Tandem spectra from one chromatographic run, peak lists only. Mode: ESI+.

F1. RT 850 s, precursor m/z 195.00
55.0170 (8), 65.0399 (11), 67.0556 (9), 77.0368 (50), 93.0314 (23), 95.0500 (100), 121.0278 (60), 139.0421 (6), 139.0762 (9), 149.0468 (10), 149.0588 (28), 163.0748 (24), 165.0621 (7), 167.0694 (95), 177.1617 (14)

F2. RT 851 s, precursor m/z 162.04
57.9394 (11), 70.0673 (14), 72.0450 (17), 72.0533 (5), 73.0285 (100), 116.0655 (16), 116.0718 (58), 146.0970 (15)

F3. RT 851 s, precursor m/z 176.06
116.0557 (66), 120.0871 (100)

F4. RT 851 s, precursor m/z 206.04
123.0789 (17), 124.0815 (100), 188.0335 (7)

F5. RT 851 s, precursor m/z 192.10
64.9253 (79), 105.0671 (100)

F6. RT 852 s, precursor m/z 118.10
58.0651 (100), 59.0734 (29), 59.9302 (32), 61.9260 (19), 72.9392 (19), 76.9323 (17), 89.9398 (7)

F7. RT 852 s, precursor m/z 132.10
55.9318 (7), 61.9296 (10), 62.9287 (100), 90.9022 (24), 103.9556 (44)

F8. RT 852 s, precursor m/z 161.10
65.0411 (8), 77.0373 (38), 91.0552 (25), 105.0724 (29), 115.0497 (25), 121.0648 (53), 127.0535 (15), 128.0607 (11), 128.9624 (7), 131.0467 (50), 131.0523 (23), 133.0671 (40), 133.0937 (15), 145.0626 (28), 146.0784 (100), 161.0962 (87)

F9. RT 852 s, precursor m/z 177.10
57.9361 (26), 59.9294 (9), 91.0541 (34), 94.8977 (35), 94.9039 (13), 117.0729 (4), 135.9249 (100), 149.0209 (66), 149.0374 (9), 149.0624 (14), 159.0847 (5)

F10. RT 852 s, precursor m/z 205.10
67.0553 (4), 95.0800 (4), 123.0792 (100), 149.0147 (6)

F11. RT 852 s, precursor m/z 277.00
57.0694 (11), 124.9983 (16), 159.1172 (8), 168.0931 (7), 170.9962 (13), 179.1038 (22), 181.0251 (9), 181.0531 (8), 183.1152 (7), 185.0066 (8), 201.1237 (7), 209.9362 (11), 219.1364 (9), 226.0116 (6), 235.1672 (100), 239.9891 (13), 240.0991 (55), 240.9952 (8), 241.1024 (7), 256.0258 (25), 258.0049 (13), 268.9993 (9)

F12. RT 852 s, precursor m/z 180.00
92.0544 (41), 97.9323 (43), 108.0724 (22), 120.0832 (47), 134.0966 (100)

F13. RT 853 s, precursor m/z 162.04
57.9340 (15), 60.0472 (5), 65.0385 (6), 70.0643 (20), 72.0417 (5), 73.0276 (100), 77.0398 (10), 98.9628 (15), 102.9321 (8), 106.0661 (18), 116.0716 (55), 120.0760 (7), 126.9661 (9), 130.0608 (9), 143.9699 (5), 144.0690 (7)

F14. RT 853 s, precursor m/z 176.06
92.0589 (9), 92.8964 (9), 93.8983 (19), 120.0791 (31), 134.9282 (100), 145.0890 (12), 146.0658 (46), 158.0473 (24), 160.1089 (24)

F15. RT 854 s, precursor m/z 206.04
102.9457 (6), 123.0844 (20), 124.0814 (100), 165.0737 (23)

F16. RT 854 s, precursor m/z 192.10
64.9256 (28), 77.0350 (30), 105.0726 (24), 133.0507 (40), 133.0624 (100)

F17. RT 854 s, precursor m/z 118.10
51.9371 (5), 58.0648 (100), 59.0717 (19), 59.9302 (21), 61.9262 (16), 72.9363 (26), 76.9309 (17)

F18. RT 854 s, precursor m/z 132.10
62.9286 (100), 90.9042 (19), 103.9531 (30)

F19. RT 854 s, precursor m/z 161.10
57.9343 (6), 77.0375 (18), 84.9564 (9), 91.0551 (29), 103.0496 (10), 105.0650 (30), 107.0511 (5), 115.0527 (16), 118.0391 (11), 119.0871 (21), 121.0637 (31), 127.0549 (16), 128.0612 (25), 131.0529 (25), 132.0529 (8), 133.0999 (23), 143.0872 (12), 145.0648 (26), 146.0615 (9), 146.0727 (44), 146.0874 (12), 161.0981 (100)

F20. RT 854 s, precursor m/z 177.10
57.9320 (12), 59.0478 (5), 65.0369 (17), 91.9810 (13), 93.0665 (10), 94.8984 (100), 98.9642 (7), 100.9568 (14), 121.0268 (15), 121.0664 (11), 131.0850 (8), 135.9247 (80), 149.0187 (19), 149.0319 (8)

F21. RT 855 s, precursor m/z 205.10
105.0687 (7), 109.0981 (6), 115.0540 (5), 119.0904 (5), 123.0792 (100), 128.0628 (10), 145.1026 (4), 149.0216 (7), 163.1118 (9)

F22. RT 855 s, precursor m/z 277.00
57.0692 (8), 131.0909 (5), 159.0791 (7), 159.1143 (17), 161.0927 (10), 163.1181 (6), 173.1274 (9), 179.1037 (27), 183.1185 (9), 184.0681 (10), 201.1220 (8), 217.8623 (11), 224.0043 (7), 224.0127 (6), 235.1686 (100), 239.9906 (13), 240.0997 (21), 256.0155 (7), 259.1652 (8), 268.9879 (5), 269.0059 (11), 272.9927 (6)

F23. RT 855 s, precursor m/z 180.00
73.0251 (24), 108.0795 (88), 138.9662 (100)

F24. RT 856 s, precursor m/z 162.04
57.9329 (6), 70.0625 (15), 73.0281 (84), 99.9683 (14), 116.0681 (100), 133.0850 (13), 146.0954 (37)

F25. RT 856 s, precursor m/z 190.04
73.0272 (14), 103.9543 (100), 160.1141 (83)

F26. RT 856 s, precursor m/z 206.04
123.0765 (100), 124.0785 (39), 147.0661 (8), 165.0807 (8)

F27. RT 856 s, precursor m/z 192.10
192.1107 (100), 192.1423 (55)

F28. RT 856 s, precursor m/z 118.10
55.9307 (4), 58.0638 (100), 59.0701 (41), 59.9296 (29), 61.9260 (35), 63.9266 (5), 71.9288 (8), 72.9370 (16), 76.9281 (37)

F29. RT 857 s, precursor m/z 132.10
62.9279 (100), 90.9045 (9), 90.9403 (5), 103.9513 (12)

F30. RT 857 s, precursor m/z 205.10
79.0555 (4), 105.0690 (5), 123.0800 (100), 129.0596 (5)

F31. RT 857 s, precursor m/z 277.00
57.0319 (7), 57.9346 (14), 91.0571 (36), 93.0686 (27), 98.9772 (28), 111.8775 (10), 119.0863 (10), 133.1018 (16), 147.0455 (11), 179.1087 (50), 184.0852 (25), 217.1607 (82), 235.1773 (100), 259.1641 (15), 269.0042 (15)

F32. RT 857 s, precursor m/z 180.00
73.0284 (41), 106.0658 (100)

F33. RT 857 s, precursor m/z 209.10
55.0153 (28), 55.0526 (63), 69.0709 (16), 77.0391 (100), 79.0514 (25), 91.0493 (27), 95.0842 (9), 97.0676 (47), 121.1054 (31), 135.1184 (44), 167.1054 (37), 191.1837 (13), 209.1027 (55)

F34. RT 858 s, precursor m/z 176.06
131.0785 (72), 134.1028 (55), 134.9365 (37), 136.1188 (55), 145.0932 (38), 160.1097 (100)

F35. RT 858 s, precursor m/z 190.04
62.9283 (100), 77.0342 (25), 131.8938 (40), 148.8983 (51), 160.1026 (53)

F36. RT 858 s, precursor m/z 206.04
93.0330 (63), 122.0264 (54), 123.0761 (37), 124.0836 (55), 149.0212 (60), 150.0347 (100)

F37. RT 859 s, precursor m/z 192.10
73.0309 (85), 101.0624 (100), 136.1122 (39)

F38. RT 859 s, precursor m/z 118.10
55.9341 (16), 58.0639 (100), 59.0724 (35), 59.9286 (33), 61.9273 (17), 72.9350 (17), 76.9321 (18)

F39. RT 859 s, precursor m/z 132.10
61.9256 (9), 62.9284 (100), 63.9270 (7), 90.8976 (18), 90.9073 (7), 90.9367 (11), 103.9533 (33)

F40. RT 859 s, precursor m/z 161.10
55.9335 (9), 77.0392 (28), 79.0522 (13), 115.0516 (10), 127.0543 (11), 133.0667 (100), 146.0862 (8), 161.0986 (74)

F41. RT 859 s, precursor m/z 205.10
65.0384 (10), 93.0317 (6), 117.0672 (4), 121.0273 (14), 123.0790 (60), 149.0225 (100)

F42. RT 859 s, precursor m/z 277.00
57.0684 (22), 86.0953 (21), 95.0845 (22), 102.0899 (25), 104.1083 (20), 181.9285 (23), 206.9606 (35), 208.9203 (25), 209.9324 (69), 215.9327 (21), 217.9524 (19), 223.9976 (29), 231.0913 (25), 235.1668 (20), 239.9937 (35), 240.1006 (65), 240.9933 (19), 242.0105 (24), 256.0252 (100), 269.0087 (88), 271.9778 (28), 273.9768 (48)

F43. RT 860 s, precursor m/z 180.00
52.9437 (41), 96.9398 (56), 97.0997 (56), 108.0764 (30), 137.9612 (100)

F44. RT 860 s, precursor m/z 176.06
160.1080 (100)

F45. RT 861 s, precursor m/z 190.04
62.9373 (100)

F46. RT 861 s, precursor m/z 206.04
116.0563 (12), 123.0876 (30), 149.0262 (59), 150.0274 (100)

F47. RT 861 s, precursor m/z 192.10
192.1360 (100)

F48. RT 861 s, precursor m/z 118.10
58.0653 (100), 59.0743 (43), 59.9304 (27), 71.9281 (6), 72.9348 (13), 76.9328 (18)

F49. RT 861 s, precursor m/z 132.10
61.9268 (18), 62.9280 (100), 90.9034 (22)

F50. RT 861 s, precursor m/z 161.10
89.0357 (55), 105.0720 (59), 115.0543 (46), 117.0536 (31), 133.0605 (100), 133.0662 (100)

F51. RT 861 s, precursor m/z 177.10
91.0521 (62), 101.0548 (65), 121.0276 (48), 121.0688 (24), 133.0666 (100), 149.0199 (26)

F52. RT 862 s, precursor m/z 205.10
67.0522 (4), 121.0264 (10), 123.0761 (37), 149.0229 (100)

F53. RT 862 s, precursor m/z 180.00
92.0536 (100)

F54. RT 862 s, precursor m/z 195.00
65.0339 (16), 65.0419 (39), 77.0402 (82), 95.0478 (76), 121.0231 (71), 121.0385 (54), 149.0475 (12), 163.0737 (100), 167.0703 (57)

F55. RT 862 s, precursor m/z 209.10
209.1544 (100)

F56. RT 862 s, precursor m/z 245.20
215.0906 (100)

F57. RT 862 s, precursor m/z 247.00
136.9297 (100)

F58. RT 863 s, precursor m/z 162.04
73.0275 (100), 116.0663 (11)

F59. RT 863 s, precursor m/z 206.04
150.0264 (100)

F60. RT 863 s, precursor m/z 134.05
64.9270 (100)

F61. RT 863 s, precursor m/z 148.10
148.0877 (100)

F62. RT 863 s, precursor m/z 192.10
105.0685 (100)

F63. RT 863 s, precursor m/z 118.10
58.0646 (100), 59.9259 (79)

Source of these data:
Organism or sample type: Mus musculus
MS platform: ABI Sciex 5600 TripleTOF
Preparation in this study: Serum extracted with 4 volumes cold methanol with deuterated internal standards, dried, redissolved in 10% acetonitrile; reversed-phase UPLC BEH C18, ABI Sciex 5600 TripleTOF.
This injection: material: serum; genotype: wild type; treatment: PCB126; chromatography: Reversed phase; ACQUITY UPLC BEH C18 (100 x 2.1mm,1.7um)
Data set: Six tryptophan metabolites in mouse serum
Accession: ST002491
